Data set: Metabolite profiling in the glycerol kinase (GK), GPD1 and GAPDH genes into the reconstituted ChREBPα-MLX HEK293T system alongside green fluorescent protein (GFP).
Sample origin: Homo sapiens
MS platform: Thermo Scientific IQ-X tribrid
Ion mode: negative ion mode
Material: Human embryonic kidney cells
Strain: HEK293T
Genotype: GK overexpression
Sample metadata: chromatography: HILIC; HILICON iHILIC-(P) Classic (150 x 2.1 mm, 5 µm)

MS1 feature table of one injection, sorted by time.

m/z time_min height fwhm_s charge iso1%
245.139 1.96 1.0e5 16 1 11
80.965 1.96 1.0e5 28 - -
73.029 1.96 1.0e5 18 - -
144.103 1.96 7.7e4 6 - -
212.036 1.96 7.2e4 4 - -
116.072 1.96 7.0e4 19 - -
172.007 1.96 6.6e4 6 - -
93.035 1.96 5.0e4 12 - -
98.967 1.96 4.9e4 58 - -
84.045 1.96 4.8e4 4 - -
283.264 1.96 4.6e4 57 - -
156.066 1.96 4.2e4 10 - -
228.010 1.96 4.2e4 6 - -
111.009 1.96 4.1e4 6 - -
149.994 1.96 4.0e4 72 - -
136.892 1.96 3.8e4 18 - -
229.119 1.96 3.8e4 6 - -
151.076 1.96 3.6e4 18 - -
96.977 1.96 3.1e4 45 - -
261.124 1.96 3.1e4 9 - -
102.020 1.96 3.1e4 69 - -
237.091 1.96 2.8e4 10 - -
127.015 1.96 2.6e4 28 - -
90.010 1.96 1.8e4 72 - -
233.067 1.96 1.6e4 25 - -
218.075 1.96 1.4e4 12 - -
450.262 1.98 1.2e5 7 - -
111.045 1.98 1.1e5 22 - -
153.067 1.98 8.9e4 6 - -
153.982 1.98 8.3e4 7 - -
610.372 1.98 4.7e4 6 - -
330.167 1.98 4.6e4 12 - -
259.130 1.98 4.4e4 15 - -
200.129 1.98 4.0e4 6 - -
130.033 2.00 2.2e5 10 - -
133.051 2.00 8.2e4 7 - -
134.061 2.00 7.0e4 4 - -
438.299 2.00 6.4e4 6 - -
169.018 2.00 5.3e4 7 - -
85.066 2.00 5.2e4 7 - -
153.023 2.00 4.8e4 6 - -
374.139 2.00 3.8e4 6 - -
566.346 2.00 3.6e4 7 - -
463.282 2.00 3.0e4 6 - -
419.256 2.00 1.5e4 6 - -
437.267 2.03 1.0e5 7 1 27
275.150 2.03 8.3e4 7 - -
540.330 2.03 7.3e4 9 1 30
304.122 2.03 5.0e4 9 - -
565.362 2.03 2.9e4 6 - -
604.325 2.03 2.7e4 6 - -
261.171 2.03 2.6e4 18 - -
232.127 2.03 1.6e4 6 - -
173.082 2.05 1.7e5 21 1 9
147.066 2.05 1.5e5 12 1 7
199.115 2.05 1.4e5 7 - -
563.346 2.05 8.1e4 6 1 32
201.034 2.05 4.8e4 11 - -
570.377 2.05 4.5e4 7 - -
461.267 2.05 4.1e4 6 - -
198.118 2.05 3.7e4 6 - -
205.144 2.05 3.7e4 7 - -
237.011 2.05 2.6e4 6 - -
204.034 2.05 2.6e4 9 - -
570.340 2.05 2.4e4 6 - -
457.234 2.05 2.0e4 6 - -
521.338 2.05 1.4e4 6 - -
111.082 2.08 2.1e5 6 - -
99.009 2.08 1.9e5 8 - -
155.071 2.08 1.5e5 7 - -
568.362 2.08 7.2e4 7 1 27
295.140 2.08 5.5e4 6 - -
93.071 2.08 5.2e4 6 - -
180.019 2.08 4.7e4 8 - -
580.325 2.08 4.6e4 6 - -
221.103 2.08 4.4e4 11 - -
203.002 2.08 3.8e4 6 - -
199.072 2.08 3.4e4 9 - -
328.188 2.08 2.7e4 9 - -
253.086 2.08 1.9e4 24 - -
227.202 2.08 1.8e4 19 - -
206.049 2.10 1.4e5 11 - -
144.067 2.10 1.3e5 11 - -
151.007 2.10 1.3e5 6 - -
537.331 2.10 1.2e5 8 1 27
219.087 2.10 1.1e5 15 1 12
203.129 2.10 1.0e5 12 1 10
83.050 2.10 9.3e4 8 - -
105.056 2.10 8.5e4 6 - -
146.054 2.10 8.5e4 8 - -
126.056 2.10 7.1e4 11 - -
121.076 2.10 6.8e4 14 - -
247.119 2.10 6.7e4 12 - -
494.325 2.10 6.0e4 8 1 33
78.959 2.10 5.0e4 21 - -
421.273 2.10 3.4e4 6 - -
125.001 2.10 3.2e4 8 - -
133.992 2.10 3.1e4 8 - -
433.236 2.10 2.7e4 6 - -
530.301 2.10 2.5e4 8 - -
431.217 2.10 2.4e4 6 - -
88.012 2.10 2.1e4 8 - -
273.091 2.10 1.7e4 7 - -
342.167 2.10 1.7e4 17 - -
313.166 2.10 1.5e4 11 - -
218.049 2.10 1.4e4 6 - -
185.082 2.13 2.1e5 9 1 9
91.022 2.13 1.6e5 8 - -
407.220 2.13 1.3e5 6 1 22
395.257 2.13 1.2e5 6 - -
177.023 2.13 1.2e5 6 - -
98.061 2.13 9.8e4 6 - -
131.035 2.13 8.5e4 12 - -
259.076 2.13 5.0e4 6 - -
231.135 2.13 4.7e4 9 - -
201.124 2.13 2.7e4 18 - -
125.024 2.13 2.5e4 28 - -
203.050 2.13 2.2e4 9 - -
115.999 2.13 1.9e4 5 - -
180.034 2.13 1.6e4 5 - -
227.104 2.15 1.1e5 6 - -
227.140 2.15 7.4e4 12 1 13
178.018 2.15 6.4e4 9 - -
255.124 2.15 5.8e4 9 - -
528.294 2.18 1.8e5 6 - -
103.040 2.18 1.4e5 6 - -
161.082 2.18 9.7e4 8 - -
251.114 2.18 9.6e4 5 - -
381.205 2.18 9.6e4 6 - -
316.151 2.18 8.0e4 6 - -
161.045 2.18 7.9e4 31 - -
174.077 2.18 7.2e4 6 - -
155.035 2.18 2.8e4 6 - -
273.171 2.18 2.3e4 6 - -
127.004 2.18 2.3e4 6 - -
324.193 2.18 2.0e4 8 - -
160.044 2.18 1.7e4 6 - -
249.098 2.18 1.5e4 27 - -
145.087 2.21 2.1e5 6 - -
100.040 2.21 1.8e5 8 - -
131.071 2.21 1.7e5 6 - -
243.160 2.21 1.3e5 12 1 13
277.017 2.21 1.2e5 5 - -
229.144 2.21 1.1e5 5 - -
104.043 2.21 1.0e5 5 - -
97.029 2.21 8.7e4 6 - -
189.113 2.21 7.9e4 6 - -
207.087 2.21 6.8e4 6 - -
175.097 2.21 5.2e4 6 - -
187.109 2.21 5.0e4 6 - -
137.036 2.21 4.8e4 6 - -
314.172 2.21 3.6e4 9 - -
222.044 2.21 3.3e4 8 - -
120.012 2.21 3.0e4 6 - -
189.040 2.21 2.6e4 6 - -
284.161 2.21 2.4e4 6 - -
139.051 2.21 2.4e4 5 - -
213.124 2.21 2.0e4 6 - -
164.072 2.21 1.7e4 53 - -
152.534 2.21 1.7e4 8 - -
135.012 2.21 1.5e4 11 - -
242.013 2.21 1.4e4 11 - -
201.088 2.23 1.0e5 5 - -
468.198 2.23 5.9e4 5 - -
458.342 2.23 3.0e4 5 - -
168.066 2.23 1.6e4 6 - -
258.145 2.23 1.5e4 8 - -
306.076 2.23 1.4e4 9 - -
140.996 2.28 7.0e4 70 - -
88.988 2.28 4.6e4 27 - -
227.997 2.28 1.7e4 11 - -
288.085 2.28 1.6e4 57 - -
138.941 2.28 1.6e4 55 - -
148.040 2.28 1.5e4 56 - -
166.054 2.31 1.9e5 72 1 6
96.970 2.31 1.8e5 55 - -
116.960 2.31 1.6e5 64 - -
85.004 2.31 8.9e4 72 - -
227.092 2.31 6.7e4 11 1 10
96.009 2.31 4.6e4 60 - -
114.902 2.31 3.7e4 57 - -
194.906 2.31 3.7e4 22 - -
434.214 2.31 2.8e4 11 1 19
147.030 2.31 2.3e4 42 - -
98.025 2.34 1.4e5 72 1 4
116.928 2.34 6.2e4 24 - -
103.999 2.34 1.4e4 42 - -
79.957 2.36 3.0e4 16 - -
172.958 2.36 1.9e4 31 - -
133.087 2.39 1.8e4 11 - -
96.977 2.41 2.7e4 9 - -
330.086 2.41 2.2e4 11 - -
82.954 2.47 5.6e4 11 - -
84.951 2.47 1.8e4 9 - -
110.980 2.47 1.4e4 13 - -
144.012 2.49 7.3e4 16 - -
100.023 2.52 1.4e5 16 - -
185.045 2.52 4.7e4 8 - -
103.043 2.52 1.8e4 17 - -
155.002 2.52 1.4e4 19 - -
